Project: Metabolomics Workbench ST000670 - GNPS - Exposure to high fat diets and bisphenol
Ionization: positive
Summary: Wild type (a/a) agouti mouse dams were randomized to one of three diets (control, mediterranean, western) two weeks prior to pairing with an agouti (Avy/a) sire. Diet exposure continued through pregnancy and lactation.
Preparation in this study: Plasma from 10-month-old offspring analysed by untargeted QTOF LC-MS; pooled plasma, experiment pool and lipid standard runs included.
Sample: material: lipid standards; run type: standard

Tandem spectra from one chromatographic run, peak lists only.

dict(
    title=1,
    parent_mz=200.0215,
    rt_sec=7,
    mz=[98.9694,116.9786,158.0023,134.9877,139.9927,195.0422,177.0326,195.0048,71.9486,176.9951,56.9630,176.0110,152.9966,159.0224,54.9843,158.9865,99.0022],
    height=[100,37,19,19,15,12,11,10,9,8,8,6,4,4,4,3,1]
)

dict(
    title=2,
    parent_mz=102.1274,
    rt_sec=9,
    mz=[60.0424,60.0790,58.0629],
    height=[100,26,1]
)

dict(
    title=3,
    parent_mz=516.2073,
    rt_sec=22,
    mz=[268.9816,269.9850,433.9805,186.9832,187.9867,432.9776,351.9829,104.9860,350.9802,355.2625,105.9888,434.9792,270.9831,401.1900,514.5247,292.9424,327.2308,499.2423],
    height=[100,92,82,66,31,21,16,10,8,2,2,2,2,2,1,1,1,1]
)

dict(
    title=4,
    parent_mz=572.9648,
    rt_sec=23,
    mz=[284.9724,344.9850,572.9695,268.9995,530.9744,490.9680,408.9594,186.9938,433.0041,262.9810,426.9829,244.9533,448.9738,531.3893,202.9666,490.9517,531.3142,285.0708,409.1278,366.9729,531.2406,203.0654,367.0710,285.0592,531.3563,512.9945,245.1093,350.9962,299.0039,473.2540,448.9952,323.0276,286.9776,104.9898,202.9812,271.0038],
    height=[100,81,76,74,65,45,44,43,40,38,30,30,24,24,19,18,17,15,15,14,13,13,12,11,11,8,7,7,6,6,4,3,3,3,3,2]
)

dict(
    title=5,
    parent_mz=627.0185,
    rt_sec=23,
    mz=[299.0077,627.0141,344.9850,463.0087,545.0071,268.9991,600.4664,262.9804,508.9796,590.9958,135.0008,514.9965,186.9928,545.0252,600.3035,600.3986,433.0071,599.9667,509.0012,517.9822,515.0186,600.4260,426.9870,415.2538,350.9962,591.3146,591.3550,548.9802,463.0365,457.9724,381.0103,599.9958,591.3032,255.0520,548.9388,517.9613],
    height=[100,70,56,46,45,40,34,34,28,27,24,20,18,18,17,17,16,15,15,14,14,9,8,8,8,7,7,7,6,6,6,5,5,5,5,5]
)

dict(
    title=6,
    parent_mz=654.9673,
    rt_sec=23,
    mz=[627.0164,299.0073,627.2622,268.9958,490.9583,545.0089,600.4505,627.3203,344.9846,508.9855,627.3610,409.1481,299.0293,627.0931,515.0011,244.9484,186.9945,590.9895,566.9438,463.0049,463.0209,572.9718,463.1381,381.0125,432.9988,534.9081,270.0043,463.0971,135.0022,435.9799,381.0882,626.9179,262.9792,576.9042,187.0068,244.9546],
    height=[100,92,80,72,71,69,61,54,53,51,48,44,41,34,34,31,30,28,27,22,22,22,20,18,16,16,15,15,14,14,13,11,11,11,9,7]
)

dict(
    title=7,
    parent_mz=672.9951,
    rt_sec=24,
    mz=[344.9829,508.9896,672.9965,262.9804,426.9914,654.9821,268.9949,590.9904,490.9658,655.4096,186.9957,408.9797,552.9224,525.0552,299.0054,627.3461,244.9535,655.3680,627.0080,627.0329,590.9432,408.9602,345.0209,630.9777,612.9112,104.9912],
    height=[100,76,51,32,16,15,9,9,7,6,5,5,5,4,4,3,3,3,3,3,3,2,2,2,2,1]
)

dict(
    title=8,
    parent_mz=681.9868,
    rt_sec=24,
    mz=[344.9813,508.9868,672.9940,673.2931,262.9790,426.9832,590.9944,655.3801,672.8982,673.4025,621.9677,268.9973,595.8407,673.3347,673.3530,672.2924,518.0111,262.1409,457.9603,433.0093,673.0311,427.0085,135.0004,672.9429,463.0121],
    height=[100,63,43,40,39,22,18,8,5,5,5,5,5,5,4,4,3,3,3,3,3,3,2,1,1]
)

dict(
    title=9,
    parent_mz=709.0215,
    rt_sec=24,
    mz=[709.0248,508.9894,344.9814,672.9982,545.0137,299.0049,682.4147,515.0408,681.9751,426.9826,673.2910,268.9948,590.9889,463.0080,622.0014,353.9639,299.0883,517.9789,463.1275,433.0077,134.9985,672.9801,627.0946,621.9768,270.0015,262.9802,186.9932,60.0619,217.0036,292.9703,269.0073],
    height=[100,88,73,67,64,49,40,34,30,27,27,25,23,22,19,18,13,13,12,12,10,10,10,9,9,9,8,6,4,3,3]
)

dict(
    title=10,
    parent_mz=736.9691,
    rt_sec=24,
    mz=[709.4274,344.9852,709.0278,709.3746,709.4742,572.9617,709.3182,616.9395,269.0000,673.3420,299.0086,597.0065,586.9598,545.0026,545.0180,490.9596,463.0090,351.0266,709.0074,627.3314,577.9894,506.9357,299.0012,262.9734,676.9285,515.0088],
    height=[100,95,62,56,37,28,25,23,21,18,18,17,17,16,16,16,15,13,12,12,11,11,8,8,6,5]
)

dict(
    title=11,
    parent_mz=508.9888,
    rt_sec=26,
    mz=[455.1878,344.9832,262.9808,426.9897,448.8945,455.3077,449.1666,455.9235,397.0397,189.0967,429.3185,187.1007,186.9952,198.9846,414.2768],
    height=[100,33,19,5,2,2,2,2,1,1,1,1,1,1,1]
)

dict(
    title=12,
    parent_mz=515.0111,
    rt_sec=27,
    mz=[509.0077,409.1602,344.9858,129.1000,408.9352,509.3166,262.9829,508.9877,455.1918,433.0034,260.9616,509.2481,455.1723,186.9973,509.1367,346.8998,449.1966,178.9582,429.0189,221.0068,509.3071,453.0831,310.8976,342.9657,261.1305,470.9797,399.0590,397.0373,367.0186,74.1000,128.9581,268.9969,263.0555,243.1167,198.9841,87.0561],
    height=[100,97,71,54,40,36,34,28,27,23,22,18,18,15,14,14,14,13,13,12,11,10,10,9,8,7,6,6,6,5,5,5,5,5,5,4]
)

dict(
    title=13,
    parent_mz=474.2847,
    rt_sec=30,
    mz=[474.2832,88.1130,445.2306,88.0761,387.1795,105.0706],
    height=[100,64,16,10,4,1]
)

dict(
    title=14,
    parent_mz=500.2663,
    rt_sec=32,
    mz=[483.3509,486.2849,387.1783,175.1315,500.2668,59.0508,233.1731,291.2147,117.0901,105.0703,486.1533,121.0643,267.1201,465.2203,88.1120,147.0635,309.2300,486.3528,425.3131,251.1881,440.1127,407.3025,481.8097,114.1034,245.0885,57.0370,349.2634,369.1790,498.7484],
    height=[100,64,33,21,21,14,12,10,8,7,5,4,3,3,3,2,2,2,2,2,1,1,1,1,1,1,1,1,1]
)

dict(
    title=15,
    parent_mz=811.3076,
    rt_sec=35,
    mz=[409.1620,425.1350,795.3362,811.3121],
    height=[100,71,19,8]
)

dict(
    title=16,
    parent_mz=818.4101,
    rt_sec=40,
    mz=[415.2100,514.3141,432.2354,818.4064,387.1785,404.2045,119.0858,281.1396,453.1628,135.0793,514.1743,397.1978,267.1166,514.1924,512.7072],
    height=[100,73,53,23,21,14,11,5,4,3,2,2,2,1,1]
)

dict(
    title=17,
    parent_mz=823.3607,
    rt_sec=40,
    mz=[437.1920,415.2115,823.3629,409.1602,432.2356,818.4091,387.1808,514.3226,404.2036,514.3038,281.1395,675.0225],
    height=[100,45,30,26,20,14,10,4,2,2,1,1]
)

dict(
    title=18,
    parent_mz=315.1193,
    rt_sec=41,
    mz=[149.0592,172.0995,105.0326,88.1141,59.0629,298.2788,292.9875,242.1862,150.0280,256.1297,248.9371,242.1763,58.0674,195.0169,298.1656,270.1387,151.0271],
    height=[100,8,8,7,7,6,5,4,4,3,3,3,3,3,2,2,1]
)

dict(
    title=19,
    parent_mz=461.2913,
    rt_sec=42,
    mz=[416.2139,119.0854,120.0887,415.2104,135.0798,282.1409,136.0833,281.1372,398.2013,129.0547,147.0653,296.1187,414.8821,107.0856,133.0622,295.1176],
    height=[100,53,27,22,17,8,8,7,3,2,2,2,2,1,1,1]
)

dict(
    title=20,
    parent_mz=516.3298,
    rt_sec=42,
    mz=[516.3300,461.2708,416.2139,102.1283,415.2101,281.1382,119.0869,101.1081,135.0798,282.1425,120.0887,296.1251,101.0714,461.3109,417.2062,88.1119,60.0848,432.9665,292.9882,327.2576,136.0822,136.0888,59.0634,278.1144,514.6946],
    height=[100,92,72,48,11,4,4,4,4,3,3,3,3,2,2,2,2,2,2,2,2,1,1,1,1]
)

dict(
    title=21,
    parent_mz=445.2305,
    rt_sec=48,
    mz=[445.2332,415.2085,59.0623,428.8856,415.3600,382.1845,322.1758,397.2123,119.0842,274.9686,432.9604,428.3036,415.0620,415.1512,381.1863,357.1471,208.9524,281.1387,400.2560,304.1601,303.2476,298.9447,202.9635,318.9164,410.2211,410.2440,401.9732,133.0668,322.9074,315.0255,272.9574,248.1305,194.1260,177.0905,384.9542,314.9991],
    height=[100,84,37,12,7,7,6,6,5,5,3,3,3,3,3,3,3,3,3,3,3,3,3,2,2,2,2,2,2,2,2,2,2,2,2,1]
)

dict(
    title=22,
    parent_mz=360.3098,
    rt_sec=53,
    mz=[360.3110,337.2348,163.0750,343.1496,250.9731,191.1784,105.0335,232.9612,343.0975,277.0087,135.1184,214.9521,294.9892,252.9688,190.9535,337.0761,153.1245,337.0994,297.2448,292.9818,276.9490,273.9921,212.1483,88.1106,293.0282,264.9907,265.0091,248.9451,59.0592],
    height=[100,82,77,14,11,9,6,5,4,4,4,2,2,2,2,2,2,1,1,1,1,1,1,1,1,1,1,1,1]
)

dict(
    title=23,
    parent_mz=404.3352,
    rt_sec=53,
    mz=[381.2582,404.3350,387.1799,191.1783,105.0699,121.0637,147.0644,251.0074,381.2126,381.2948,129.0545,208.9658,274.9374,151.0958,281.1068,387.3261,171.0649,267.1197,296.9826,369.3000,321.1336,279.1141,360.3060,341.2700,135.1172,111.0504,172.9436,173.0754,88.1115,346.2300,135.1252,295.0000,238.9214],
    height=[100,73,33,12,10,9,6,6,6,5,4,4,4,4,3,3,3,3,3,3,2,2,2,2,2,1,1,1,1,1,1,1,1]
)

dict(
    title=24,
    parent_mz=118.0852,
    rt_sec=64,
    mz=[118.0867,58.0674,59.0742,76.0741],
    height=[100,57,15,3]
)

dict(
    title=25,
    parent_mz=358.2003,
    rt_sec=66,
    mz=[292.9844,341.0922,335.1256,358.2019,274.9753,256.9651,313.1471,149.0228,232.9596,205.0875,91.0528,316.0020,229.0439,153.0701,152.0599,335.0249,250.9758,98.9732,341.2630,196.9194,265.0720,258.1167,165.0676,335.2656,313.1296,147.1214,167.0843,335.1480,317.0164,275.1572,95.0593],
    height=[100,91,58,43,42,15,14,9,8,7,4,4,4,4,4,4,3,3,3,3,3,3,2,2,2,2,2,2,1,1,1]
)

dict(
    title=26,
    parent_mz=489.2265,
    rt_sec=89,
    mz=[489.2249,105.0700,369.1670,249.1089,119.0488,472.3298,383.1490,233.1144,359.0229,293.1018,278.9054,272.9950,327.2520,292.9810,472.3408,360.2112],
    height=[100,17,10,8,5,3,3,2,2,2,2,2,1,1,1,1]
)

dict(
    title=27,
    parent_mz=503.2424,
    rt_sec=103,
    mz=[503.2397,119.0856,420.9679,398.9417,105.0718,341.2284,249.1093,383.1803,486.3512,401.1169,372.8916,356.9772,338.9610,359.2322,119.0492,416.8891,360.2083,468.2677,293.0975,221.1275,356.8664,485.3206,369.1699,443.2338,434.9530,374.9016,229.0862,485.3734,468.3185,458.3329,404.9107,401.2490,372.9284,435.8173,417.0779,397.1679],
    height=[100,25,20,13,13,12,11,9,8,7,7,6,6,6,6,5,5,5,5,5,5,5,4,4,4,3,3,3,3,3,3,3,3,2,2,2]
)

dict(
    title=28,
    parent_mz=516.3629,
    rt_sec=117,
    mz=[516.3610,184.0725,457.2879,510.3523,492.3402,327.2882,124.9989,413.2598,104.1074,433.2682,333.2964,179.0290,258.1074,161.0169,131.0078,455.8123,355.2803],
    height=[100,54,42,29,13,10,4,4,2,2,2,1,1,1,1,1,1]
)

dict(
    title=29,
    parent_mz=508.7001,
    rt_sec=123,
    mz=[492.3388,184.0731,491.2928,435.2213,258.1222,189.1632,104.1053,88.1113,324.1078,230.2392,157.0931],
    height=[100,64,15,12,5,5,5,3,2,2,1]
)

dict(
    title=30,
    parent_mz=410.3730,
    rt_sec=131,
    mz=[383.3304,410.3705,59.0616,365.3147,383.3004,262.9776,203.1275,393.3205,115.0739,301.2078,383.2445,375.2847,239.1512,365.2339,299.0396,59.0820,393.2885,87.0458,393.2524,393.3419,239.1450,365.2676,173.0761,292.9848,161.1315,88.1128,89.0616,129.0531,196.1525,393.2278,393.3650,59.0902,101.0587,150.0272],
    height=[100,75,51,6,4,4,4,3,3,3,3,3,3,3,2,2,2,2,2,2,2,2,2,2,2,2,2,1,1,1,1,1,1,1]
)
